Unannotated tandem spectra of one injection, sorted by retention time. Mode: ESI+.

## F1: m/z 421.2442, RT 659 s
{"peak_list": [[235.1186,30],[291.1942,262],[375.2517,118],[376.2596,999]]}

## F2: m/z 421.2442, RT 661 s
{"peak_list": [[319.1833,999],[320.1805,24],[337.1997,184],[375.2824,80],[376.2887,343]]}

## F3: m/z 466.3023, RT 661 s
{"peak_list": [[235.1189,160],[236.1268,65],[253.1294,37],[263.1138,23],[291.1942,999],[319.1764,255],[320.1845,90],[337.1869,679],[375.2514,532],[421.2448,49]]}

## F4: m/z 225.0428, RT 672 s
{"peak_list": [[105.0664,596],[109.1054,211],[110.9613,59],[112.9962,104],[123.1197,190],[137.1154,82],[141.0902,111],[147.0655,77],[149.1172,184],[151.1875,316],[167.1230,68],[169.1343,79],[179.1605,207],[189.2382,185],[197.1002,119],[207.2487,999],[209.0115,528],[211.2000,147]]}

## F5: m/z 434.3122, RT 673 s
{"peak_list": [[102.0944,93],[126.9928,151],[128.0141,105],[235.1654,112],[271.2911,118],[321.0914,730],[322.1795,175],[322.9662,421],[324.9623,191],[332.1437,201],[334.2762,106],[359.3273,102],[371.2705,92],[376.3031,376],[399.3216,131],[402.2415,104],[416.3274,999],[417.2574,510]]}

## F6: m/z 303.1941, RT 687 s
{"peak_list": [[135.1058,88],[149.0124,160],[151.0530,74],[163.0434,146],[179.1680,67],[181.2067,204],[191.1298,66],[203.2327,109],[219.0005,125],[229.1615,66],[233.2339,81],[245.1673,121],[247.0826,311],[257.2603,111],[261.2249,106],[275.1981,266],[285.1839,999],[286.2563,120]]}

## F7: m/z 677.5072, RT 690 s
{"peak_list": [[362.2673,32],[402.4242,21],[426.2609,52],[460.4428,26],[473.4025,43],[474.4345,243],[515.5659,21],[531.4884,34],[538.4039,999],[556.6365,74],[565.3753,553],[572.5916,191],[602.4565,23],[630.6429,92],[643.5499,155],[645.5489,154]]}

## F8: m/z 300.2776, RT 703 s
{"peak_list": [[123.1174,11],[140.1434,416],[141.1465,40],[177.0915,19],[178.0948,20],[197.1081,10],[263.7332,162],[264.2343,55],[282.2795,15],[300.2765,999]]}

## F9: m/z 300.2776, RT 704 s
{"peak_list": [[140.0222,999],[141.1616,88],[148.9837,47],[177.1468,42],[179.1318,45],[226.1986,64],[235.2111,36],[240.1624,37],[241.1483,41],[242.0878,41],[245.2673,80],[257.2166,76],[264.2941,135],[265.2279,65],[280.2568,35],[282.2329,297],[283.2435,311],[292.2620,289]]}

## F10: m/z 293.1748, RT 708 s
{"peak_list": [[109.0962,78],[113.0088,65],[123.0784,90],[149.0664,109],[193.2139,53],[201.0609,73],[205.0947,54],[209.1603,129],[219.0504,211],[219.9046,59],[233.1737,77],[235.1318,107],[237.1467,950],[247.2195,215],[249.1636,55],[257.2409,172],[265.1942,118],[275.1991,999]]}

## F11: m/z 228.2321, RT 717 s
{"peak_list": [[107.0724,90],[110.8885,92],[128.1470,71],[130.1604,67],[134.0764,95],[149.0138,91],[158.1071,102],[169.0988,237],[175.1620,139],[182.2007,112],[184.1954,82],[186.1058,86],[187.0550,272],[192.2440,89],[193.1778,330],[201.1169,110],[210.0906,999],[211.2032,656]]}

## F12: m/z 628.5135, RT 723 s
{"peak_list": [[140.1051,40],[377.2677,29],[474.5141,55],[489.4695,333],[490.4682,43],[515.5561,80],[516.4991,999],[517.4435,109],[611.5797,30]]}

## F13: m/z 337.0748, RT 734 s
{"peak_list": [[109.0480,45],[123.1118,48],[149.0004,49],[177.1482,43],[191.2127,105],[209.0317,63],[221.0637,55],[235.1651,68],[249.8781,43],[259.1359,76],[263.2036,70],[277.1690,110],[279.2692,54],[291.1409,76],[295.2707,38],[307.2017,48],[309.2344,50],[319.2498,999]]}

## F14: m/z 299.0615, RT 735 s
{"peak_list": [[123.1009,94],[135.0655,663],[149.0560,109],[155.0256,163],[159.2021,90],[177.0809,484],[197.1683,273],[199.1189,319],[215.1789,204],[225.1457,235],[239.1687,443],[243.1176,214],[253.1430,115],[256.9914,160],[271.2396,253],[281.1508,999],[282.2392,94],[283.1053,181]]}

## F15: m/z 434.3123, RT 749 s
{"peak_list": [[171.1940,297],[185.0259,221],[210.9988,156],[320.9782,144],[322.9041,606],[323.9393,227],[324.9905,85],[346.3805,86],[350.2655,103],[355.3869,101],[371.2213,102],[376.4140,756],[389.3377,81],[398.4594,94],[399.2448,88],[402.2826,96],[416.3294,767],[417.3332,999]]}

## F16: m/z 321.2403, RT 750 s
{"peak_list": [[123.1408,59],[148.9755,78],[151.1113,55],[177.1381,55],[191.1254,67],[195.0919,174],[205.1786,51],[209.2319,85],[221.1396,89],[223.0574,52],[235.1008,238],[263.2788,201],[265.2426,49],[285.3522,138],[287.2281,59],[291.2325,53],[303.2184,999],[304.2164,66]]}

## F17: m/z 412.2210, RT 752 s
{"peak_list": [[257.0897,50],[271.0922,33],[298.0793,59],[313.1524,158],[328.1649,26],[355.1501,999],[356.1579,602],[412.2198,223]]}

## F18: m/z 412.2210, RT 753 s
{"peak_list": [[313.2271,83],[355.2396,362],[356.1824,999],[357.1692,155],[367.3253,144],[369.2261,125],[394.3734,55],[395.3511,98]]}

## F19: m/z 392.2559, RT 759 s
{"peak_list": [[170.1414,34],[290.1807,56],[306.1823,154],[307.1844,581],[308.1906,999],[309.1732,22],[364.2489,28],[374.2433,468]]}

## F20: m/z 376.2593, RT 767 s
{"peak_list": [[209.1514,117],[223.0818,34],[263.2165,50],[264.0703,34],[275.2151,92],[289.2426,141],[290.2556,44],[292.2134,999],[293.2332,327],[295.1194,47],[302.2614,141],[303.1539,58],[306.2303,108],[332.1899,43],[335.3841,52],[344.2573,70],[358.2745,646],[359.2591,286]]}

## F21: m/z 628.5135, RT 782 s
{"peak_list": [[140.1141,27],[377.3867,35],[474.4848,58],[489.3995,168],[490.4313,45],[515.5285,65],[516.4697,999],[517.4687,143],[526.5505,29],[544.4257,24],[610.2759,28],[611.4014,79]]}

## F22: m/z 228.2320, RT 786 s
{"peak_list": [[96.1276,79],[99.0311,39],[110.0081,61],[127.0434,107],[128.9238,57],[135.1111,165],[140.0992,45],[144.1563,83],[151.0943,50],[159.0660,54],[170.1690,50],[173.2052,92],[177.1024,88],[185.0051,142],[193.1102,130],[200.1936,82],[210.2286,999],[211.1413,656]]}

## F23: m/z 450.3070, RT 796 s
{"peak_list": [[165.1538,53],[261.2691,36],[290.1666,42],[309.2360,40],[310.2470,62],[341.1128,62],[365.2574,82],[377.3484,97],[387.3257,124],[389.7700,77],[391.3196,139],[392.2480,999],[405.3546,164],[406.3265,49],[414.4913,58],[432.3423,349],[433.3161,197],[445.3655,42]]}

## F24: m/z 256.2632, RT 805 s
{"peak_list": [[87.9929,62],[96.1297,158],[101.9585,58],[128.0989,46],[133.1578,74],[138.1732,44],[140.0844,44],[183.1601,100],[187.2033,82],[196.1945,746],[197.0992,84],[206.1848,70],[214.0976,101],[215.0582,407],[220.2019,77],[224.2844,76],[238.2417,999],[239.2132,618]]}

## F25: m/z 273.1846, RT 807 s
{"peak_list": [[109.1159,94],[123.1045,53],[135.0939,78],[149.0933,532],[151.1030,114],[175.1260,100],[189.1794,60],[197.2090,56],[203.1622,78],[213.1461,212],[217.2087,171],[229.0461,99],[231.2836,56],[237.1886,78],[241.1364,124],[245.1597,87],[255.2571,999],[256.1852,207]]}

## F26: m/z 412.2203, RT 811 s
{"peak_list": [[257.0900,30],[313.1522,191],[328.1629,22],[355.1502,999],[356.1579,766],[369.2143,39],[412.2203,725]]}

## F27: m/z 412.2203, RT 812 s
{"peak_list": [[313.2042,69],[355.1953,321],[356.2194,999],[357.2274,67],[369.2651,153],[394.4013,25],[395.4575,29]]}

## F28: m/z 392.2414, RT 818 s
{"peak_list": [[207.1128,97],[224.1404,44],[289.1799,21],[290.1829,94],[306.1811,104],[307.1846,324],[308.1965,999],[374.2438,391]]}

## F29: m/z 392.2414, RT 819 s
{"peak_list": [[290.1392,73],[306.2438,38],[307.1869,108],[308.1892,398],[309.2006,52],[374.2538,999]]}

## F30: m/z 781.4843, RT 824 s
{"peak_list": [[390.1932,999],[417.1948,165],[419.3553,224],[479.3611,142],[487.2427,151],[551.4553,175],[621.7780,248],[665.6577,160],[667.5804,151],[679.1340,306],[709.3883,142],[719.0384,143],[723.4737,218],[729.2928,171],[736.9612,376],[750.5200,367],[763.5267,144],[772.9599,223]]}

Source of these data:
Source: Homo sapiens
Instrument: LTQ Orbitrap Velos
Preparation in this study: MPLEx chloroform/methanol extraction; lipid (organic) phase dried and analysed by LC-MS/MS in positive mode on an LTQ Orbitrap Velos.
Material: Calu-3 2B4 cells
Method: lipidomics, positive mode
Time: 0 hours
Treatment: MERS-CoV delta16 mutant infection
Study: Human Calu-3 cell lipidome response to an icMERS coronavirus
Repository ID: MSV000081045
